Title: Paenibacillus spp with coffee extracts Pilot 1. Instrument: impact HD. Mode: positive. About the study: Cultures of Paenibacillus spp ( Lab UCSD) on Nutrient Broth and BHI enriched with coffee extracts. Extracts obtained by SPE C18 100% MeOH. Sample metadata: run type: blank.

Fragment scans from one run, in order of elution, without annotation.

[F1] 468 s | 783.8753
#1 389.241 : 1%
#2 438.282 : 1%
#3 467.304 : 1%
#4 738.505 : 2%
#5 738.758 : 1%
#6 739.007 : 1%
#7 743.259 : 1%
#8 743.492 : 1%
#9 764.528 : 1%
#10 779.772 : 1%
#11 780.027 : 2%
#12 780.276 : 3%
#13 780.527 : 2%
#14 781.019 : 1%
#15 781.183 : 1%
#16 781.532 : 1%
#17 781.747 : 1%
#18 783.874 : 100%

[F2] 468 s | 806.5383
#1 783.539 : 50%
#2 783.875 : 59%
#3 784.210 : 40%
#4 784.541 : 21%
#5 784.878 : 10%
#6 785.209 : 3%
#7 790.781 : 2%
#8 791.025 : 2%
#9 802.551 : 5%
#10 802.787 : 2%
#11 802.888 : 59%
#12 803.223 : 100%
#13 803.556 : 70%
#14 803.782 : 2%
#15 803.891 : 40%
#16 804.227 : 15%
#17 804.561 : 6%
#18 804.893 : 2%

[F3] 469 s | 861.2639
#1 783.541 : 22%
#2 783.873 : 35%
#3 784.208 : 18%
#4 784.541 : 9%
#5 802.217 : 12%
#6 802.550 : 14%
#7 802.886 : 69%
#8 803.221 : 80%
#9 803.556 : 48%
#10 803.893 : 26%
#11 804.224 : 14%
#12 816.302 : 16%
#13 816.545 : 14%
#14 841.578 : 25%
#15 841.918 : 27%
#16 842.253 : 10%
#17 842.583 : 10%
#18 861.266 : 100%

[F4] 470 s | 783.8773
#1 389.243 : 1%
#2 438.281 : 1%
#3 467.307 : 1%
#4 496.324 : 1%
#5 738.508 : 1%
#6 738.759 : 1%
#7 739.010 : 1%
#8 739.259 : 1%
#9 743.253 : 1%
#10 764.524 : 1%
#11 780.025 : 2%
#12 780.275 : 4%
#13 780.526 : 1%
#14 780.775 : 1%
#15 781.194 : 1%
#16 781.541 : 1%
#17 782.196 : 1%
#18 783.876 : 100%

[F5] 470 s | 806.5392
#1 783.542 : 47%
#2 783.876 : 55%
#3 784.212 : 41%
#4 784.547 : 20%
#5 784.883 : 9%
#6 785.216 : 3%
#7 790.531 : 3%
#8 790.784 : 3%
#9 791.039 : 2%
#10 791.284 : 2%
#11 802.550 : 5%
#12 802.889 : 61%
#13 803.223 : 100%
#14 803.559 : 71%
#15 803.894 : 36%
#16 804.227 : 15%
#17 804.560 : 7%
#18 804.901 : 2%

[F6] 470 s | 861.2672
#1 783.537 : 21%
#2 783.874 : 31%
#3 784.208 : 22%
#4 784.547 : 10%
#5 795.207 : 11%
#6 802.213 : 12%
#7 802.551 : 19%
#8 802.888 : 60%
#9 803.224 : 76%
#10 803.559 : 58%
#11 803.894 : 31%
#12 816.302 : 15%
#13 816.552 : 14%
#14 816.797 : 14%
#15 841.581 : 19%
#16 841.918 : 22%
#17 842.252 : 12%
#18 861.267 : 100%

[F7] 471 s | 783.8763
#1 380.237 : 1%
#2 438.282 : 1%
#3 467.305 : 1%
#4 496.326 : 1%
#5 738.508 : 1%
#6 738.757 : 2%
#7 739.008 : 1%
#8 739.263 : 1%
#9 739.508 : 1%
#10 769.019 : 1%
#11 780.026 : 2%
#12 780.274 : 3%
#13 780.526 : 2%
#14 780.773 : 1%
#15 781.187 : 1%
#16 781.514 : 1%
#17 782.187 : 1%
#18 783.876 : 100%

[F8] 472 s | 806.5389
#1 764.522 : 2%
#2 783.540 : 50%
#3 783.875 : 55%
#4 784.209 : 36%
#5 784.544 : 21%
#6 784.881 : 8%
#7 785.208 : 3%
#8 790.531 : 2%
#9 790.785 : 2%
#10 791.029 : 4%
#11 791.284 : 2%
#12 802.553 : 4%
#13 802.887 : 65%
#14 803.222 : 100%
#15 803.557 : 74%
#16 803.892 : 38%
#17 804.226 : 15%
#18 804.561 : 6%

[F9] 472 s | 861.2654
#1 783.542 : 23%
#2 783.873 : 29%
#3 784.209 : 19%
#4 784.543 : 10%
#5 795.206 : 12%
#6 802.218 : 10%
#7 802.550 : 12%
#8 802.887 : 63%
#9 803.222 : 84%
#10 803.557 : 65%
#11 803.890 : 20%
#12 816.298 : 12%
#13 816.551 : 17%
#14 816.801 : 12%
#15 841.582 : 17%
#16 841.918 : 23%
#17 842.250 : 13%
#18 861.266 : 100%

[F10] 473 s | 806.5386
#1 768.773 : 1%
#2 783.541 : 44%
#3 783.874 : 55%
#4 784.210 : 39%
#5 784.542 : 23%
#6 784.882 : 6%
#7 785.212 : 3%
#8 790.528 : 1%
#9 790.780 : 2%
#10 791.037 : 2%
#11 802.552 : 5%
#12 802.887 : 67%
#13 803.222 : 100%
#14 803.556 : 74%
#15 803.890 : 36%
#16 804.226 : 16%
#17 804.559 : 8%
#18 804.905 : 2%

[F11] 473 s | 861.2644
#1 783.539 : 24%
#2 783.873 : 25%
#3 784.208 : 15%
#4 784.539 : 13%
#5 795.204 : 21%
#6 796.206 : 14%
#7 802.549 : 11%
#8 802.888 : 73%
#9 803.222 : 68%
#10 803.556 : 52%
#11 803.890 : 22%
#12 804.227 : 12%
#13 816.297 : 12%
#14 816.547 : 13%
#15 841.582 : 15%
#16 841.917 : 15%
#17 842.253 : 12%
#18 861.266 : 100%

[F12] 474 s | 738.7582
#1 438.275 : 5%
#2 496.315 : 4%
#3 699.220 : 4%
#4 717.494 : 5%
#5 719.494 : 5%
#6 719.827 : 8%
#7 720.158 : 5%
#8 720.505 : 4%
#9 721.243 : 8%
#10 722.237 : 5%
#11 735.498 : 12%
#12 735.740 : 4%
#13 735.997 : 18%
#14 736.246 : 17%
#15 736.490 : 17%
#16 736.758 : 5%
#17 737.013 : 4%
#18 738.756 : 100%

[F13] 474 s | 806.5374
#1 768.771 : 2%
#2 783.540 : 44%
#3 783.875 : 47%
#4 784.210 : 37%
#5 784.543 : 20%
#6 784.880 : 7%
#7 785.209 : 3%
#8 791.033 : 2%
#9 791.289 : 2%
#10 802.549 : 4%
#11 802.887 : 65%
#12 803.025 : 2%
#13 803.222 : 100%
#14 803.556 : 74%
#15 803.892 : 39%
#16 804.225 : 17%
#17 804.558 : 6%
#18 804.900 : 2%

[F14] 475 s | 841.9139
#1 779.767 : 3%
#2 783.540 : 81%
#3 783.875 : 100%
#4 784.208 : 69%
#5 784.542 : 31%
#6 784.878 : 13%
#7 785.213 : 3%
#8 791.215 : 2%
#9 805.543 : 3%
#10 817.563 : 4%
#11 817.893 : 6%
#12 818.232 : 4%
#13 822.227 : 3%
#14 822.567 : 3%
#15 838.316 : 3%
#16 839.546 : 3%
#17 839.792 : 2%
#18 841.916 : 45%

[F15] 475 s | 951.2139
#1 359.046 : 6%
#2 433.068 : 36%
#3 434.069 : 14%
#4 435.068 : 7%
#5 467.097 : 30%
#6 468.097 : 13%
#7 469.097 : 7%
#8 507.091 : 11%
#9 508.087 : 5%
#10 541.118 : 100%
#11 542.119 : 42%
#12 543.116 : 30%
#13 544.117 : 10%
#14 615.138 : 21%
#15 616.138 : 11%
#16 617.136 : 10%
#17 797.208 : 4%
#18 949.647 : 4%

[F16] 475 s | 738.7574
#1 467.299 : 5%
#2 519.260 : 5%
#3 525.843 : 5%
#4 719.502 : 6%
#5 719.827 : 8%
#6 720.158 : 6%
#7 721.487 : 6%
#8 721.737 : 6%
#9 724.243 : 6%
#10 735.179 : 5%
#11 735.503 : 11%
#12 735.756 : 5%
#13 735.992 : 17%
#14 736.244 : 12%
#15 736.488 : 16%
#16 736.741 : 8%
#17 736.996 : 5%
#18 738.758 : 100%

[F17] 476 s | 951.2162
#1 285.023 : 3%
#2 359.048 : 5%
#3 433.070 : 37%
#4 434.071 : 14%
#5 435.071 : 7%
#6 467.098 : 32%
#7 468.098 : 12%
#8 469.096 : 8%
#9 507.092 : 12%
#10 508.094 : 5%
#11 541.119 : 100%
#12 542.120 : 48%
#13 543.117 : 33%
#14 544.119 : 10%
#15 615.140 : 20%
#16 616.143 : 11%
#17 617.140 : 10%
#18 798.205 : 3%

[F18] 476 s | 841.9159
#1 779.779 : 4%
#2 783.541 : 78%
#3 783.876 : 100%
#4 784.212 : 60%
#5 784.545 : 28%
#6 784.880 : 13%
#7 785.217 : 5%
#8 802.887 : 2%
#9 803.221 : 2%
#10 805.301 : 3%
#11 817.563 : 4%
#12 817.900 : 5%
#13 818.237 : 5%
#14 822.240 : 4%
#15 822.568 : 4%
#16 838.565 : 3%
#17 838.816 : 2%
#18 841.919 : 38%

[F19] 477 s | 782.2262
#1 409.258 : 11%
#2 438.282 : 15%
#3 467.304 : 17%
#4 496.328 : 14%
#5 583.395 : 13%
#6 738.507 : 16%
#7 738.758 : 28%
#8 739.012 : 36%
#9 739.264 : 14%
#10 778.541 : 11%
#11 778.863 : 14%
#12 779.201 : 12%
#13 779.286 : 12%
#14 779.526 : 52%
#15 779.779 : 97%
#16 780.030 : 100%
#17 780.276 : 81%
#18 780.526 : 46%

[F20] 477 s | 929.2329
#1 223.043 : 5%
#2 299.047 : 7%
#3 355.061 : 16%
#4 356.061 : 9%
#5 357.060 : 10%
#6 358.056 : 4%
#7 359.019 : 6%
#8 361.018 : 3%
#9 371.093 : 5%
#10 429.081 : 3%
#11 430.083 : 3%
#12 431.083 : 3%
#13 783.547 : 4%
#14 784.214 : 3%
#15 795.213 : 6%
#16 802.894 : 4%
#17 884.362 : 4%
#18 929.233 : 100%

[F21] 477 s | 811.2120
#1 768.537 : 5%
#2 768.767 : 9%
#3 769.018 : 6%
#4 769.270 : 6%
#5 783.541 : 74%
#6 783.875 : 100%
#7 784.210 : 79%
#8 784.544 : 52%
#9 784.879 : 38%
#10 785.216 : 15%
#11 790.781 : 7%
#12 791.031 : 10%
#13 791.535 : 5%
#14 794.781 : 5%
#15 807.887 : 7%
#16 808.221 : 6%
#17 808.551 : 8%
#18 809.047 : 6%

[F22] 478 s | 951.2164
#1 359.047 : 7%
#2 433.069 : 36%
#3 434.070 : 13%
#4 435.067 : 8%
#5 467.097 : 32%
#6 468.098 : 13%
#7 469.096 : 9%
#8 507.092 : 13%
#9 508.092 : 6%
#10 509.089 : 5%
#11 541.119 : 100%
#12 542.120 : 48%
#13 543.118 : 34%
#14 544.119 : 11%
#15 615.141 : 23%
#16 616.141 : 12%
#17 617.138 : 9%
#18 618.142 : 3%

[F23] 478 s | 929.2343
#1 223.044 : 4%
#2 284.994 : 4%
#3 299.046 : 8%
#4 355.060 : 18%
#5 356.061 : 15%
#6 357.058 : 12%
#7 359.019 : 8%
#8 360.018 : 6%
#9 361.018 : 5%
#10 371.091 : 6%
#11 373.093 : 5%
#12 429.084 : 4%
#13 430.083 : 4%
#14 431.081 : 6%
#15 783.535 : 4%
#16 783.883 : 6%
#17 875.950 : 4%
#18 929.233 : 100%

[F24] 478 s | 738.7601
#1 172.953 : 4%
#2 409.259 : 4%
#3 519.256 : 5%
#4 699.466 : 5%
#5 699.977 : 8%
#6 719.497 : 8%
#7 719.833 : 11%
#8 720.983 : 4%
#9 721.495 : 7%
#10 721.732 : 8%
#11 735.514 : 9%
#12 735.751 : 9%
#13 735.998 : 13%
#14 736.248 : 14%
#15 736.498 : 14%
#16 736.744 : 8%
#17 736.981 : 5%
#18 738.758 : 100%

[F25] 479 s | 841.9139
#1 779.781 : 3%
#2 783.541 : 80%
#3 783.875 : 100%
#4 784.211 : 72%
#5 784.545 : 32%
#6 784.879 : 14%
#7 785.216 : 4%
#8 803.228 : 3%
#9 805.289 : 3%
#10 817.567 : 7%
#11 817.898 : 4%
#12 818.231 : 4%
#13 818.567 : 3%
#14 821.899 : 3%
#15 822.239 : 5%
#16 822.571 : 7%
#17 838.561 : 5%
#18 841.919 : 32%

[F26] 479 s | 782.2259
#1 447.286 : 9%
#2 467.306 : 13%
#3 719.492 : 11%
#4 738.507 : 19%
#5 738.760 : 29%
#6 739.008 : 31%
#7 739.262 : 18%
#8 739.507 : 13%
#9 743.252 : 10%
#10 764.276 : 14%
#11 778.529 : 20%
#12 778.873 : 13%
#13 779.202 : 9%
#14 779.529 : 63%
#15 779.778 : 82%
#16 780.026 : 100%
#17 780.279 : 68%
#18 780.524 : 33%

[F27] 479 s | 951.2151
#1 210.998 : 4%
#2 359.046 : 7%
#3 433.069 : 39%
#4 434.070 : 16%
#5 435.067 : 8%
#6 467.097 : 32%
#7 468.098 : 13%
#8 469.096 : 9%
#9 507.091 : 13%
#10 508.094 : 5%
#11 509.087 : 4%
#12 541.119 : 100%
#13 542.118 : 51%
#14 543.117 : 37%
#15 544.118 : 11%
#16 615.140 : 24%
#17 616.140 : 13%
#18 617.139 : 9%

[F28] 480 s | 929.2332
#1 223.043 : 4%
#2 284.995 : 4%
#3 299.048 : 6%
#4 300.047 : 3%
#5 355.059 : 21%
#6 356.059 : 13%
#7 357.057 : 8%
#8 358.058 : 3%
#9 359.020 : 8%
#10 360.020 : 4%
#11 361.015 : 4%
#12 371.091 : 6%
#13 372.094 : 5%
#14 373.089 : 4%
#15 429.084 : 6%
#16 430.085 : 4%
#17 431.080 : 5%
#18 929.232 : 100%

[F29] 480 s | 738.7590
#1 186.972 : 4%
#2 268.980 : 5%
#3 438.279 : 4%
#4 496.321 : 4%
#5 699.473 : 6%
#6 719.496 : 11%
#7 719.822 : 5%
#8 720.171 : 10%
#9 721.241 : 6%
#10 724.485 : 5%
#11 735.503 : 12%
#12 735.729 : 7%
#13 735.994 : 12%
#14 736.253 : 14%
#15 736.497 : 12%
#16 736.751 : 9%
#17 736.996 : 4%
#18 738.760 : 100%

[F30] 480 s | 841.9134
#1 780.030 : 3%
#2 783.541 : 80%
#3 783.877 : 100%
#4 784.211 : 68%
#5 784.544 : 36%
#6 784.883 : 15%
#7 785.213 : 4%
#8 803.218 : 3%
#9 805.293 : 3%
#10 805.546 : 4%
#11 817.567 : 7%
#12 817.903 : 10%
#13 818.233 : 5%
#14 822.237 : 4%
#15 822.573 : 5%
#16 838.571 : 3%
#17 839.799 : 3%
#18 841.917 : 38%
